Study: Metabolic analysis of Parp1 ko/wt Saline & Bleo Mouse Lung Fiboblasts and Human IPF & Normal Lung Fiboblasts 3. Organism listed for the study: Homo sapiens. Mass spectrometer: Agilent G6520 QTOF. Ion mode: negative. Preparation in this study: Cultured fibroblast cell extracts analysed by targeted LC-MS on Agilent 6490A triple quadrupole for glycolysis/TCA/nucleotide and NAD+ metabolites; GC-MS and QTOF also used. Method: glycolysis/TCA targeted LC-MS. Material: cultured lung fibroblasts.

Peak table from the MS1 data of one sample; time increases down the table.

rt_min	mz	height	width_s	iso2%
1.40	345.088	6.9e2	36	-
1.41	435.085	7.3e2	24	-
1.43	116.927	7.1e2	44	-
1.43	828.982	6.5e2	10	-
1.45	1008.003	1.2e3	32	-
1.45	177.040	1.2e3	9	-
1.45	417.073	1.0e3	74	-
1.45	210.927	6.9e2	10	-
1.50	709.940	9.7e2	25	-
1.50	262.065	6.7e2	14	-
1.50	156.992	5.9e2	13	-
1.51	298.997	8.4e2	26	-
1.51	305.247	7.0e2	41	-
1.53	999.016	8.8e2	23	-
1.53	279.232	6.4e2	16	-
1.53	265.148	6.0e2	24	-
1.55	684.602	9.9e2	73	-
1.55	884.000	6.7e2	5	-
1.56	132.900	6.6e2	17	-
1.56	316.060	6.5e2	21	-
1.56	723.491	6.1e2	13	-
1.56	725.504	6.0e2	18	-
1.58	724.483	7.0e2	5	-
1.61	305.021	1.1e3	12	-
1.61	183.005	9.0e2	23	-
1.61	152.936	8.6e2	41	-
1.63	682.586	6.8e2	21	-
1.63	177.035	6.6e2	6	-
1.65	199.168	7.3e2	15	-
1.65	593.981	6.7e2	9	-
1.66	935.961	8.8e2	4	-
1.66	828.986	8.3e2	20	-
1.66	884.007	7.7e2	16	-
1.66	840.004	6.2e2	28	-
1.68	194.904	8.7e2	15	-
1.70	274.053	8.4e2	8	-
1.70	340.992	7.5e2	14	-
1.70	725.526	6.4e2	13	-
1.70	858.969	6.1e2	9	-
1.71	671.260	9.0e2	7	-
1.71	587.501	7.2e2	5	-
1.73	671.267	1.1e3	11	-
1.73	171.101	1.1e3	39	-
1.73	165.040	9.9e2	10	-
1.73	570.463	8.6e2	10	-
1.75	573.485	1.4e3	11	-
1.75	796.021	1.2e3	15	-
1.75	695.314	9.5e2	10	-
1.75	1046.003	8.5e2	14	-
1.75	225.081	7.9e2	25	-
1.75	593.976	6.8e2	11	-
1.76	239.058	1.7e3	6	-
1.76	461.287	1.2e3	6	-
1.76	426.876	1.1e3	7	-
1.76	318.904	1.1e3	5	-
1.76	313.079	1.1e3	8	-
1.76	305.022	9.3e2	9	-
1.76	462.855	8.2e2	6	-
1.76	271.086	7.9e2	32	-
1.76	488.890	7.5e2	6	-
1.78	466.844	1.7e3	8	-
1.78	430.870	1.6e3	7	-
1.78	415.247	1.4e3	8	-
1.78	468.842	1.0e3	6	-
1.78	415.299	1.0e3	5	-
1.78	239.158	9.6e2	5	-
1.78	490.882	8.5e2	5	-
1.78	463.307	8.1e2	7	-
1.78	401.327	6.9e2	8	-
1.80	445.186	1.2e3	8	-
1.80	824.575	6.4e2	4	-
1.81	829.569	8.4e2	7	-
1.81	94.924	6.2e2	18	-
1.83	421.144	9.3e2	6	-
1.83	142.019	6.9e2	14	-
1.83	250.041	6.2e2	4	-
1.85	135.893	8.8e2	11	-
1.85	345.094	8.3e2	8	-
1.85	269.248	6.6e2	8	-
1.86	274.050	1.4e3	5	-
1.86	177.041	1.0e3	18	-
1.86	388.134	6.6e2	9	-
1.86	661.373	6.0e2	11	-
1.88	248.041	1.7e3	73	-
1.88	1031.014	1.2e3	30	-
1.88	299.005	6.6e2	10	-
1.90	208.933	1.4e3	8	-
1.90	195.810	8.9e2	14	-
1.90	232.926	7.1e2	7	-
1.91	197.807	1.1e3	13	-
1.93	156.989	1.0e3	27	-
1.93	250.035	7.8e2	6	-
1.95	532.299	7.1e2	12	-
1.96	602.337	7.4e2	5	-
1.96	199.804	7.3e2	11	-
1.98	558.325	1.2e3	14	-
1.98	552.333	1.1e3	25	-
1.98	869.187	9.9e2	9	-
1.98	578.332	6.8e2	17	-
2.00	556.318	1.7e3	13	-
2.00	580.358	1.7e3	17	-
2.00	582.372	1.3e3	35	33
2.00	795.160	1.0e3	5	-
2.00	645.128	9.7e2	6	-
2.00	867.185	8.9e2	17	-
2.00	793.166	8.7e2	18	-
2.00	425.300	8.2e2	20	-
2.00	422.141	8.1e2	17	-
2.00	794.169	7.4e2	11	-
2.00	571.466	7.0e2	32	-
2.00	491.886	6.1e2	13	-
2.00	489.284	6.0e2	10	-
2.01	530.300	1.5e3	29	-
2.01	487.295	1.1e3	16	-
2.01	449.173	1.1e3	40	-
2.01	60.994	1.0e3	17	-
2.01	516.322	1.0e3	15	-
2.01	451.317	9.8e2	21	-
2.01	814.533	9.7e2	12	-
2.01	721.143	9.1e2	8	-
2.01	720.148	9.1e2	5	-
2.01	429.241	8.7e2	16	-
2.01	377.275	8.4e2	16	-
2.01	176.984	7.9e2	16	-
2.01	433.295	7.3e2	11	-
2.01	558.847	6.7e2	4	-
2.01	754.542	6.6e2	26	-
2.01	531.297	6.4e2	9	-
2.03	540.359	1.7e3	24	-
2.03	795.546	1.1e3	10	-
2.03	541.361	1.0e3	22	-
2.03	800.538	9.1e2	11	-
2.03	391.252	8.9e2	8	-
2.03	580.892	6.4e2	21	-
2.05	584.887	6.2e2	7	-
2.06	522.874	1.1e3	22	-
2.06	524.870	6.6e2	8	-
2.06	663.506	6.1e2	11	-
2.08	367.213	1.7e3	13	-
2.08	431.872	1.7e3	19	-
2.08	796.548	1.2e3	31	-
2.08	651.513	8.9e2	17	-
2.08	582.510	8.0e2	16	-
2.10	429.875	1.7e3	28	-
2.10	594.508	1.6e3	25	-
2.10	348.274	1.5e3	30	-
2.10	764.555	1.5e3	17	-
2.10	780.027	1.3e3	44	-
2.10	864.578	1.2e3	32	-
2.10	767.522	9.6e2	32	-
2.10	567.382	9.5e2	23	-
2.10	466.324	8.9e2	16	-
2.10	880.633	8.8e2	17	-
2.10	450.349	7.5e2	19	-
2.10	602.343	7.3e2	26	-
2.10	727.541	7.1e2	5	-
2.10	235.175	6.8e2	18	-
2.10	600.514	6.4e2	19	-
2.10	284.204	6.4e2	20	-
2.10	892.603	6.2e2	9	-
2.11	570.464	1.6e3	31	-
2.11	780.565	1.4e3	29	-
2.11	284.923	1.4e3	28	-
2.11	464.307	1.3e3	26	-
2.11	625.503	1.1e3	19	-
2.11	818.303	1.1e3	10	-
2.11	167.039	1.0e3	23	-
2.11	713.566	9.8e2	12	-
2.11	679.524	8.7e2	15	-
2.11	375.297	8.7e2	6	-
2.11	477.373	8.4e2	31	-
2.11	661.506	8.1e2	4	-
2.11	725.536	7.2e2	11	-
2.11	663.514	7.0e2	12	-
2.11	750.544	6.9e2	24	-
2.11	856.589	6.2e2	6	-
2.11	677.513	6.0e2	11	-
2.13	575.483	1.7e3	29	-
2.13	830.585	1.6e3	21	-
2.13	706.631	1.4e3	27	-
2.13	876.607	1.2e3	19	-
2.13	711.550	1.2e3	13	-
2.13	653.530	1.2e3	22	-
2.13	846.611	1.2e3	22	-
2.13	795.554	9.7e2	21	-
2.13	878.623	9.6e2	27	-
2.13	681.565	9.3e2	9	-
2.13	551.522	8.0e2	28	-
2.13	760.574	8.0e2	24	-
2.13	822.578	7.9e2	19	-
2.13	391.258	7.6e2	5	-
2.13	577.340	7.6e2	12	-
2.13	832.598	6.6e2	18	-
2.13	715.573	6.3e2	9	-
2.13	815.545	6.3e2	18	-
2.13	385.171	6.0e2	7	-
2.15	435.272	1.7e3	16	-
2.15	680.572	1.5e3	10	-
2.15	685.546	1.5e3	14	-
2.15	704.583	1.4e3	16	-
